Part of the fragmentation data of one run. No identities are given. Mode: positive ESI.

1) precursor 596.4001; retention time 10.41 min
95.0486, 21; 113.0594, 49; 121.1003, 20; 173.0107, 20; 183.0318, 20; 187.0255, 24;
193.0520, 20; 199.0259, 18; 209.0466, 21; 235.0634, 18; 301.2531, 100; 302.2556, 25;
319.2601, 20; 333.1713, 76; 334.1759, 27; 335.1697, 32; 373.1828, 54; 435.2014, 43

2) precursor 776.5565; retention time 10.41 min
209.1196, 5; 218.1253, 7; 398.2581, 19; 398.7603, 10; 399.2609, 3; 401.2661, 100;
402.2693, 12

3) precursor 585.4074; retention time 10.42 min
113.0588, 17; 188.1144, 9; 197.1220, 9; 209.1197, 100; 218.1244, 93; 219.0174, 13;
227.1311, 10; 301.2556, 7; 333.2097, 10; 357.2116, 14; 361.2039, 8; 375.2203, 69;
376.2241, 13; 398.2594, 35; 398.7586, 12; 399.2202, 18; 400.2225, 7; 417.2298, 13

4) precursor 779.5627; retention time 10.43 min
125.0199, 3; 209.1194, 4; 218.1251, 5; 398.2583, 12; 398.7598, 7; 399.2616, 2;
401.2662, 100; 402.2694, 36; 403.2724, 5

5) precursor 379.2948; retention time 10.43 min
91.0529, 9; 93.0686, 9; 95.0481, 52; 95.0843, 10; 105.0687, 10; 107.0481, 8;
107.0847, 10; 109.0996, 6; 113.0587, 100; 119.0843, 8; 121.0999, 14; 131.0848, 11;
133.1003, 9; 135.1160, 13; 136.0386, 9; 145.1003, 10; 147.1160, 7; 219.2102, 8

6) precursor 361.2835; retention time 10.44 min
91.0541, 14; 93.0685, 15; 95.0480, 100; 95.0842, 19; 96.0522, 7; 105.0695, 17;
107.0487, 26; 107.0842, 8; 109.0633, 7; 109.1003, 8; 117.0677, 7; 119.0853, 12;
121.0647, 11; 121.1002, 7; 131.0851, 16; 133.0996, 8; 143.0845, 12; 145.1003, 10

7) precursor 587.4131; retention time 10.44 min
113.0592, 19; 177.0076, 5; 179.1079, 6; 188.1135, 6; 197.1190, 8; 209.1194, 100;
218.1253, 95; 219.0181, 13; 333.2093, 12; 357.2104, 16; 361.2033, 9; 375.2193, 61;
376.2240, 12; 398.2594, 27; 398.7583, 14; 399.2202, 17; 400.2219, 7; 417.2306, 16

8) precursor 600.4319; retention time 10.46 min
113.0581, 69; 121.0995, 43; 133.1008, 44; 145.1007, 40; 157.1012, 44; 159.1180, 41;
165.0912, 56; 171.1173, 43; 197.1311, 37; 203.1437, 53; 211.1458, 37; 221.1536, 100;
233.1539, 37; 301.2534, 71; 302.2516, 37; 303.1954, 53; 335.1688, 59; 352.2372, 62

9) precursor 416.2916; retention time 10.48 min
95.0841, 22; 108.0431, 21; 109.1015, 19; 135.1139, 13; 136.0385, 100; 147.1121, 13;
151.0768, 17; 152.0343, 75; 154.0486, 39; 180.0278, 15; 204.0633, 16; 218.0819, 19;
222.0722, 19; 232.1001, 24; 236.0919, 13; 246.1142, 12; 250.1065, 14; 264.1276, 19

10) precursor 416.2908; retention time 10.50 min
95.0853, 13; 108.0433, 9; 109.1005, 14; 110.0592, 11; 136.0385, 100; 152.0342, 68;
154.0490, 27; 180.0280, 16; 204.0651, 24; 218.0817, 25; 222.0771, 14; 232.0965, 20;
236.0901, 19; 246.1119, 16; 250.1064, 12; 260.1279, 10; 264.1222, 8; 278.1419, 9

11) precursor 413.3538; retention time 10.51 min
108.0422, 15; 109.1002, 11; 136.0384, 100; 151.0763, 16; 152.0343, 59; 154.0487, 23;
180.0268, 18; 191.1064, 12; 204.0664, 22; 205.1225, 10; 218.0819, 20; 222.0718, 10;
232.0969, 24; 236.0929, 22; 250.1089, 12; 260.1249, 10; 264.1191, 11; 278.1408, 9

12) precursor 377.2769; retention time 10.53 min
91.0529, 30; 95.0492, 82; 95.0834, 30; 107.0858, 30; 113.0590, 99; 121.0993, 100;
129.0690, 30; 131.0839, 56; 133.0988, 27; 135.1159, 60; 145.1006, 44; 157.1018, 39;
159.1132, 43; 171.1168, 91; 185.1304, 42; 199.1494, 33; 219.2101, 85; 283.2411, 50

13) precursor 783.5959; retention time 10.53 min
401.2666, 71; 402.2696, 21; 403.2716, 2; 405.2977, 100; 406.3010, 6; 421.2621, 3

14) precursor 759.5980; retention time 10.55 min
377.2664, 100; 378.2699, 24; 379.2740, 3; 401.2678, 2; 402.2729, 2; 405.2979, 78;
406.3017, 21

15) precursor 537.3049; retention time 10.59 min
155.0074, 8; 184.0739, 12; 256.2700, 7; 355.1843, 7; 421.2314, 8; 422.2460, 12;
435.2559, 15; 436.2589, 15; 437.2700, 30; 438.2757, 8; 449.2350, 10; 463.2495, 13;
464.2575, 8; 508.2462, 16; 509.2910, 100; 510.2974, 44; 521.2496, 19; 522.2619, 38

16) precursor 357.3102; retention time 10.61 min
91.0524, 17; 93.0693, 33; 95.0845, 71; 97.0655, 19; 97.0991, 21; 107.0853, 41;
109.0996, 50; 121.0995, 96; 122.1028, 13; 123.1167, 24; 135.1160, 100; 149.1319, 39;
163.1470, 25; 177.1628, 14; 191.1794, 19; 247.2425, 61; 265.2516, 53; 339.2893, 28

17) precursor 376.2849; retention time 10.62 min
107.0865, 8; 112.0290, 12; 121.1021, 8; 130.9979, 14; 135.1162, 12; 139.0703, 6;
149.0121, 32; 167.0240, 25; 178.9833, 10; 187.0287, 7; 199.0503, 7; 223.0497, 31;
321.2076, 18; 339.2212, 100; 340.2213, 18; 341.2322, 7; 357.2297, 27; 358.2310, 8

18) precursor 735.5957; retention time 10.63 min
208.9981, 2; 244.1497, 4; 265.2538, 2; 376.2735, 6; 376.7729, 3; 377.2663, 31;
378.2694, 9; 379.2812, 100; 380.2845, 24; 381.2899, 3

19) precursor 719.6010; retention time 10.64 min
360.2788, 2; 360.7838, 2; 363.2883, 100; 364.2917, 22; 365.2943, 3; 377.2680, 24;
378.2680, 6; 379.2836, 25; 380.2860, 6

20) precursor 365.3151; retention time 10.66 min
81.0700, 35; 91.0534, 40; 93.0686, 82; 95.0848, 100; 96.0867, 16; 105.0682, 51;
107.0861, 50; 109.0999, 51; 119.0836, 43; 121.0999, 83; 123.1173, 22; 133.1001, 55;
135.1160, 57; 147.1149, 28; 149.1309, 23; 161.1318, 22; 175.1495, 19; 191.1780, 18

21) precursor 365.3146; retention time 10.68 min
79.0532, 12; 81.0683, 22; 91.0533, 44; 93.0688, 64; 95.0838, 100; 105.0686, 47;
107.0848, 75; 109.0999, 55; 119.0842, 30; 121.1004, 74; 123.1158, 17; 133.1001, 38;
134.1028, 9; 135.1163, 54; 147.1160, 25; 149.1315, 15; 161.1314, 16; 175.1480, 10

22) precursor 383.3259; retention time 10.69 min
81.0693, 23; 91.0532, 43; 93.0681, 59; 95.0843, 85; 105.0680, 46; 107.0842, 69;
109.0998, 58; 119.0849, 34; 121.1002, 100; 122.1039, 11; 123.1154, 20; 133.1005, 58;
135.1157, 74; 147.1167, 46; 149.1319, 24; 161.1317, 26; 175.1479, 27; 189.1626, 11

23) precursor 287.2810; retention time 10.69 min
91.0531, 70; 93.0678, 57; 95.0844, 27; 105.0676, 84; 107.0838, 59; 109.1003, 33;
119.0841, 70; 121.1005, 100; 133.1005, 82; 135.1154, 53; 147.1163, 54; 161.1314, 53;
163.1473, 20; 175.1457, 34; 177.1614, 25; 189.1654, 21; 191.1789, 30; 205.1959, 29

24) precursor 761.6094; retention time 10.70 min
287.2738, 3; 305.2849, 3; 377.2667, 18; 378.2706, 5; 379.2820, 44; 380.2851, 10;
405.2978, 100; 406.3018, 25; 407.3057, 3

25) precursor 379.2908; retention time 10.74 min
91.0554, 9; 93.0708, 16; 95.0482, 16; 95.0852, 23; 107.0854, 11; 109.1018, 9;
113.0584, 25; 121.1004, 33; 135.1172, 22; 157.1052, 12; 159.1127, 9; 171.1184, 12;
174.9906, 21; 185.1366, 11; 189.0048, 13; 219.2123, 16; 245.2223, 9; 377.2652, 100

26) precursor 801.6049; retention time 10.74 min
121.0992, 3; 359.2546, 5; 377.2625, 5; 379.2875, 3; 401.2643, 11; 402.2672, 10;
403.2616, 3; 405.2963, 56; 406.2974, 10; 411.2047, 7; 413.2171, 3; 416.2920, 4;
417.2599, 4; 419.2769, 100; 420.2785, 34; 421.2881, 5; 445.3416, 3; 519.2877, 3

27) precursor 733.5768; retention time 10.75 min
377.2661, 100; 378.2700, 24; 379.2807, 14; 380.2838, 2

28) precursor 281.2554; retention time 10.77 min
91.0528, 42; 93.0688, 51; 95.0844, 77; 97.1003, 24; 105.0692, 74; 107.0853, 59;
109.1004, 100; 119.0853, 84; 121.0997, 46; 123.1159, 26; 133.1003, 89; 135.1157, 35;
147.1157, 71; 149.1326, 24; 161.1313, 56; 175.1478, 49; 189.1642, 22; 245.2277, 38

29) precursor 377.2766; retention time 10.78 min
91.0547, 79; 107.0874, 51; 111.1177, 40; 121.1002, 44; 157.0166, 38; 174.9899, 59;
176.9825, 52; 188.9875, 36; 201.0033, 40; 203.0216, 71; 212.9916, 36; 319.2658, 38;
328.1190, 34; 334.1700, 74; 335.1715, 100; 336.1610, 34; 353.1880, 35; 375.2499, 44

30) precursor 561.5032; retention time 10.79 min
95.0847, 48; 97.1013, 35; 109.1005, 44; 119.0846, 25; 121.1001, 29; 123.1160, 30;
133.1001, 57; 135.1154, 37; 147.1160, 50; 149.1320, 37; 161.1327, 53; 163.1478, 33;
165.1273, 27; 175.1480, 43; 179.1427, 25; 189.1639, 34; 245.2267, 100; 263.2363, 76

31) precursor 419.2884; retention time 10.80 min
91.0507, 9; 109.1001, 8; 117.0618, 9; 133.0957, 10; 136.0400, 11; 137.0438, 11;
138.0568, 8; 145.1049, 8; 152.0326, 16; 210.9251, 10; 251.0182, 9; 295.1430, 11;
333.1743, 11; 335.1981, 10; 359.2539, 100; 360.2654, 28; 416.3128, 14; 417.3202, 10

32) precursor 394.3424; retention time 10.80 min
81.0697, 7; 86.0956, 72; 91.0523, 7; 93.0693, 12; 95.0848, 27; 105.0692, 20;
107.0848, 16; 109.1009, 22; 119.0855, 18; 121.0999, 21; 132.1011, 100; 133.1010, 32;
135.1162, 12; 147.1171, 18; 161.1303, 12; 175.1465, 8; 259.2392, 8; 263.2341, 9

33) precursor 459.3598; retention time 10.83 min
109.0995, 8; 147.1139, 6; 149.0944, 15; 149.1315, 8; 163.1122, 11; 165.0899, 100;
166.0962, 6; 175.1126, 8; 177.0897, 17; 187.1129, 6; 191.1067, 23; 199.1098, 6;
203.1050, 9; 205.1227, 28; 219.1379, 8; 231.1394, 8; 337.2052, 13; 441.3386, 8

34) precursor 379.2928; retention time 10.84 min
91.0515, 24; 105.0654, 21; 109.0991, 23; 113.0617, 26; 131.0012, 22; 149.0106, 20;
169.0448, 20; 191.0050, 20; 223.0487, 30; 275.0693, 19; 282.0827, 20; 321.2099, 35;
339.2145, 100; 340.2260, 66; 341.2279, 21; 343.2074, 21; 357.2359, 42; 358.2343, 27

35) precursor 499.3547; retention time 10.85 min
120.0812, 100; 140.0688, 60; 144.0705, 56; 156.9556, 37; 166.0542, 68; 166.0863, 42;
189.1602, 42; 228.9818, 38; 230.9597, 50; 256.0717, 43; 266.0585, 39; 272.0510, 38;
280.0804, 47; 339.2147, 38; 340.2210, 47; 481.3235, 48; 482.3348, 36; 497.3533, 40

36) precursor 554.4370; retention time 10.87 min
130.9989, 7; 135.1166, 8; 149.0119, 13; 167.0216, 13; 207.1339, 8; 209.0344, 5;
223.0490, 20; 244.1497, 16; 321.2083, 12; 339.2210, 100; 339.2886, 14; 340.2253, 19;
357.2283, 21; 376.2724, 21; 376.7740, 12; 395.2459, 10; 396.2589, 5; 413.2512, 12

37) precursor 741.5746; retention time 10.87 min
210.1284, 21; 245.0316, 16; 247.2425, 29; 259.0468, 18; 265.2520, 65; 273.0623, 21;
339.2890, 52; 355.1923, 22; 379.2826, 53; 380.2862, 37; 381.2895, 28; 388.2742, 74;
388.7756, 20; 411.2161, 18; 413.2193, 100; 414.2220, 36; 415.2135, 44; 741.5654, 22

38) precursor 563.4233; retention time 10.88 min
95.0876, 23; 104.1059, 47; 125.0003, 20; 135.1159, 26; 184.0729, 100; 189.1214, 21;
231.0154, 22; 245.0353, 32; 247.2464, 28; 259.0485, 29; 265.2519, 33; 273.0605, 27;
339.2172, 27; 339.2917, 23; 355.1942, 36; 359.2251, 23; 413.2147, 52; 415.2125, 24

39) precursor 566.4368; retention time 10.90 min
102.0894, 12; 104.1058, 39; 121.1005, 7; 123.1167, 20; 124.9997, 7; 149.1309, 6;
184.0720, 35; 255.0535, 6; 311.2943, 30; 321.2776, 7; 328.3181, 6; 339.2226, 6;
368.3518, 100; 369.3547, 18; 374.1976, 8; 375.2010, 7; 394.3699, 7; 564.4404, 20

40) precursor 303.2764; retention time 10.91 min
81.0322, 38; 81.0681, 24; 91.0530, 99; 93.0685, 54; 95.0841, 76; 105.0682, 88;
107.0840, 49; 109.0998, 43; 117.0686, 54; 119.0842, 69; 121.0641, 26; 121.1001, 44;
131.0846, 100; 133.0999, 56; 135.1151, 27; 145.1001, 80; 147.1162, 22; 159.1163, 31

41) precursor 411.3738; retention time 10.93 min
95.0845, 64; 107.0840, 47; 109.0995, 57; 119.0855, 50; 121.1006, 48; 133.1004, 62;
135.1163, 59; 147.1164, 65; 149.1306, 36; 159.1155, 38; 161.1340, 53; 175.1472, 86;
177.1650, 48; 187.1456, 46; 189.1643, 89; 191.1792, 69; 203.1789, 100; 217.1953, 36

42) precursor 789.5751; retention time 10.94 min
184.0729, 12; 285.2587, 14; 303.2673, 75; 304.2743, 18; 321.2795, 16; 335.1884, 15;
349.2022, 11; 375.2000, 21; 395.2104, 23; 397.2067, 10; 403.2815, 67; 404.2864, 100;
405.2895, 80; 406.2931, 38; 409.2607, 19; 437.2187, 50; 438.2246, 20; 439.2162, 21

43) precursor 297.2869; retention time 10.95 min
79.0510, 16; 81.0668, 13; 93.0684, 38; 95.0851, 32; 97.0644, 25; 97.1017, 19;
107.0835, 100; 108.0885, 22; 109.1001, 51; 111.0785, 16; 121.1005, 83; 125.0951, 11;
135.1179, 70; 149.1299, 48; 163.1478, 20; 191.1809, 14; 247.2383, 23; 265.2517, 25

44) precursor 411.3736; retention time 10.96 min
95.0847, 60; 107.0840, 40; 109.0994, 100; 119.0834, 56; 121.1000, 58; 133.0997, 71;
135.1153, 50; 147.1151, 59; 149.1313, 62; 161.1322, 82; 175.1471, 88; 177.1621, 64;
187.1470, 51; 189.1627, 74; 191.1785, 57; 201.1634, 49; 203.1799, 81; 215.1779, 43

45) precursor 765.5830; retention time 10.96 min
343.2661, 3; 403.2810, 100; 404.2853, 25; 405.2879, 4

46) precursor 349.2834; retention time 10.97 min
95.0863, 3; 109.0641, 8; 123.0771, 7; 135.0816, 3; 179.1426, 100; 180.1466, 13;
193.1590, 3; 293.2094, 3

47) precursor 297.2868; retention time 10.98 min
91.0515, 22; 93.0686, 64; 95.0839, 56; 97.0628, 43; 97.0998, 19; 107.0843, 93;
109.0997, 36; 111.0788, 30; 121.1001, 100; 125.0950, 18; 135.1160, 99; 139.1101, 23;
149.1317, 55; 163.1472, 22; 177.1622, 17; 191.1785, 18; 247.2435, 22; 265.2518, 16

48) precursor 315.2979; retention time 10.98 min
91.0534, 16; 93.0692, 51; 95.0841, 48; 97.0652, 36; 97.1006, 23; 107.0847, 61;
109.1004, 36; 111.0778, 23; 111.1159, 25; 121.0999, 85; 135.1159, 100; 136.1202, 17;
149.1328, 77; 163.1459, 28; 177.1628, 26; 191.1787, 24; 247.2417, 52; 265.2523, 30

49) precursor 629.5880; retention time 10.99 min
109.0996, 5; 111.1154, 5; 121.0996, 9; 135.1153, 16; 139.1110, 6; 149.1315, 14;
153.1260, 6; 163.1465, 11; 167.1410, 5; 177.1628, 9; 181.1577, 5; 191.1788, 6;
247.2411, 78; 248.2443, 16; 265.2518, 88; 266.2549, 16; 297.2777, 100; 298.2815, 21

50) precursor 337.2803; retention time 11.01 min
95.0488, 100; 95.0859, 9; 96.0442, 5; 107.0867, 7; 109.0657, 7; 109.1008, 9;
111.1147, 7; 121.0989, 5; 137.1400, 5; 203.0190, 7; 273.1396, 5; 277.2532, 89;
278.2541, 20

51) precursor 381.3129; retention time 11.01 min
91.0531, 32; 93.0686, 28; 95.0842, 59; 105.0693, 31; 107.0844, 35; 109.1004, 51;
117.0693, 27; 119.0845, 43; 121.0999, 100; 131.0846, 54; 133.1012, 46; 135.1158, 48;
145.1004, 64; 147.1161, 31; 159.1156, 43; 173.1317, 44; 285.2569, 56; 321.2781, 38

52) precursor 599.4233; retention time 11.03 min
187.0252, 15; 199.0262, 13; 201.0414, 15; 213.0409, 13; 223.0631, 13; 269.0329, 14;
283.0481, 18; 285.2576, 14; 303.2679, 43; 321.2785, 100; 322.2825, 23; 335.1868, 15;
374.2008, 14; 375.1968, 29; 395.2086, 15; 437.2194, 49; 438.2244, 23; 439.2176, 22

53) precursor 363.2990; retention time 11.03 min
91.0538, 37; 93.0693, 37; 95.0837, 52; 105.0678, 57; 107.0845, 41; 109.1011, 41;
117.0683, 30; 119.0852, 49; 121.1002, 100; 131.0848, 66; 133.0999, 43; 135.1152, 53;
145.1005, 98; 159.1161, 73; 173.1323, 58; 247.2426, 49; 285.2583, 74; 303.2706, 36

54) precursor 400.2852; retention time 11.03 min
95.0842, 31; 98.9732, 22; 105.0684, 18; 113.0593, 19; 116.9853, 20; 133.1022, 17;
135.1160, 18; 145.1001, 22; 189.1230, 18; 210.1277, 23; 303.2676, 24; 321.2794, 66;
322.2784, 17; 335.2238, 36; 359.2244, 99; 360.2292, 19; 377.2363, 100; 378.2343, 20

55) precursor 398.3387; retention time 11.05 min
95.0839, 35; 98.9749, 27; 107.0839, 23; 109.0989, 35; 113.0604, 27; 119.0840, 24;
121.1009, 22; 131.0842, 22; 133.0980, 21; 135.1159, 28; 145.1003, 33; 147.1148, 21;
321.2798, 89; 335.2258, 24; 359.2246, 95; 360.2281, 25; 377.2343, 100; 378.2406, 25

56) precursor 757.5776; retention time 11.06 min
377.2663, 26; 378.2711, 6; 403.2819, 100; 404.2850, 26; 405.2898, 4

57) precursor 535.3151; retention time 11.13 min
135.1199, 26; 172.9551, 20; 174.9934, 22; 199.0287, 20; 225.1672, 28; 257.0787, 22;
277.2580, 24; 281.1689, 25; 311.2182, 100; 405.3009, 18; 477.2553, 25; 533.3751, 19

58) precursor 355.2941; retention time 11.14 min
91.0531, 2; 95.0485, 47; 95.0839, 2; 105.0688, 4; 109.0636, 2; 113.0584, 100;
114.0612, 9; 119.0857, 3; 133.0984, 2; 147.1143, 2; 277.2531, 38; 278.2571, 8;
295.2600, 19; 296.2660, 6

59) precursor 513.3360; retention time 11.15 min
107.0875, 10; 135.1163, 7; 139.0733, 8; 147.1178, 11; 149.1323, 8; 175.0355, 7;
181.0948, 7; 197.0813, 100; 198.0838, 12; 203.1833, 8; 207.1730, 9; 231.0988, 13;
256.2620, 31; 257.2692, 12; 283.2613, 37; 311.2942, 9; 351.1994, 11; 369.2348, 8

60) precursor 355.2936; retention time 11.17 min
91.0537, 3; 95.0478, 47; 95.0838, 3; 96.0516, 3; 105.0689, 3; 109.0632, 2;
113.0586, 100; 114.0613, 5; 121.1002, 3; 277.2527, 27; 278.2552, 6; 295.2624, 12;
296.2664, 3

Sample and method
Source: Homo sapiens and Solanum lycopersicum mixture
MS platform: maXis
Run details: material: mixture of human serum (NIST SRM 1950), human fecal extracts and tomato seedling extract; extract: 70/30 methanol/water, SPE Oasis HLB; serum percent: 0
Data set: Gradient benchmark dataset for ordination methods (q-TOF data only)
